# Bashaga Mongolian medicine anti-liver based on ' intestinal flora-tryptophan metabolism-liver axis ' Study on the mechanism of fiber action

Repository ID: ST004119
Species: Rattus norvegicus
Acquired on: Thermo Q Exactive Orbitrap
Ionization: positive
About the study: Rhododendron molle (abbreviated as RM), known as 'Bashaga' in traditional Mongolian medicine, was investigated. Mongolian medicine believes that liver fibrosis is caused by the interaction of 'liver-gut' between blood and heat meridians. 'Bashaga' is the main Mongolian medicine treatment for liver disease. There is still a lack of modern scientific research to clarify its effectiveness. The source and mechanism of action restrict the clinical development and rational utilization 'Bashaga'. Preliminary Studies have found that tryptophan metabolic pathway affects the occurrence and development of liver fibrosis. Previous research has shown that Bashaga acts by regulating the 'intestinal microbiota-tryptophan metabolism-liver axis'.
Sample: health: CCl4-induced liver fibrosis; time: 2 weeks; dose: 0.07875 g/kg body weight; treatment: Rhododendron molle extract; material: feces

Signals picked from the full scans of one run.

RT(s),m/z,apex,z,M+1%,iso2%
271,437.3413,2.5e5,-,-,-
271,505.3520,2.1e5,-,-,-
271,112.9788,2.1e5,-,-,-
273,331.2265,1.4e6,1,21,-
273,385.2736,4.7e5,-,-,-
275,253.0970,9.1e5,-,-,-
275,253.6430,6.1e5,-,-,-
275,147.0441,5.2e5,-,-,-
275,179.0703,2.6e5,-,-,-
277,294.6506,2.4e6,2,32,-
277,437.3018,2.2e6,1,34,-
277,161.1325,2.1e6,-,-,-
277,173.1326,1.9e6,-,-,-
277,491.3351,1.9e6,1,33,-
277,274.1562,1.9e6,-,-,-
277,359.1853,1.8e6,-,-,-
277,147.1169,1.6e6,-,-,-
277,145.1013,1.5e6,-,-,-
277,327.2683,1.5e6,-,-,-
277,445.2563,1.3e6,1,38,-
277,456.7678,1.3e6,2,50,-
277,133.1013,1.3e6,-,-,-
277,247.1692,1.2e6,-,-,-
277,131.0857,1.2e6,-,-,-
277,289.2161,1.2e6,-,-,-
277,175.1483,1.2e6,-,-,-
277,199.1481,1.1e6,-,-,-
277,273.1848,1.1e6,-,-,-
277,377.1965,1.1e6,-,-,-
277,267.1953,1.1e6,-,-,-
277,325.2520,1.1e6,-,-,-
277,309.2573,1.1e6,-,-,-
277,273.1371,9.9e5,-,-,-
277,135.1169,9.7e5,-,-,-
277,264.1318,9.2e5,-,-,-
277,315.2321,9.0e5,-,-,-
277,207.1380,9.0e5,-,-,-
277,464.2186,9.0e5,-,-,-
277,256.1457,8.9e5,-,-,-
277,213.1637,8.8e5,-,-,-
277,273.6386,8.8e5,-,-,-
277,119.0858,8.7e5,-,-,-
277,195.1381,8.6e5,-,-,-
277,193.1224,8.5e5,-,-,-
277,547.3604,8.2e5,-,-,-
277,926.7188,8.0e5,-,-,-
277,123.0442,7.9e5,-,-,-
277,441.3000,7.9e5,-,-,-
277,241.1950,7.8e5,-,-,-
277,325.1999,7.2e5,-,-,-
277,234.6134,6.9e5,-,-,-
277,261.1847,6.8e5,-,-,-
277,201.1637,6.7e5,-,-,-
277,295.6482,6.6e5,-,-,-
277,181.1223,6.2e5,-,-,-
277,225.6079,6.0e5,-,-,-
277,189.1638,5.8e5,-,-,-
277,171.1168,5.5e5,-,-,-
277,269.1899,5.4e5,-,-,-
277,417.3359,5.2e5,-,-,-
277,165.1275,5.0e5,-,-,-
277,299.2006,4.9e5,-,-,-
277,133.0649,4.7e5,-,-,-
277,545.3447,4.6e5,-,-,-
277,143.0856,4.6e5,-,-,-
277,191.1431,4.4e5,-,-,-
277,477.2835,4.4e5,-,-,-
277,399.2896,4.4e5,-,-,-
277,419.2412,4.3e5,-,-,-
277,519.3313,4.2e5,-,-,-
277,117.0702,3.9e5,-,-,-
277,417.2252,3.9e5,-,-,-
277,488.3086,3.8e5,-,-,-
277,407.2939,3.8e5,-,-,-
277,543.3292,3.6e5,-,-,-
277,253.1949,3.5e5,-,-,-
277,203.1796,2.1e5,-,-,-
279,285.2900,2.4e6,-,-,-
279,277.6757,2.3e6,2,30,-
279,503.3362,2.3e6,1,29,-
279,293.6503,2.2e6,2,30,-
279,299.1276,2.0e6,-,-,-
279,443.3157,1.8e6,1,29,-
279,429.1177,1.8e6,-,-,-
279,485.3257,1.8e6,1,45,-
279,246.1214,1.4e6,2,36,-
279,415.3207,1.3e6,-,-,-
279,550.2453,1.3e6,-,-,-
279,329.2108,1.2e6,-,-,-
279,467.3150,1.1e6,1,36,-
279,425.3047,1.1e6,1,26,-
279,281.1172,9.9e5,-,-,-
279,365.2316,9.3e5,-,-,-
279,410.4100,9.3e5,-,-,-
279,247.1405,9.0e5,-,-,-
279,337.2369,8.8e5,-,-,-
279,242.2477,8.8e5,-,-,-
279,243.6187,8.2e5,-,-,-
279,277.1433,8.1e5,-,-,-
279,534.2743,8.1e5,-,-,-
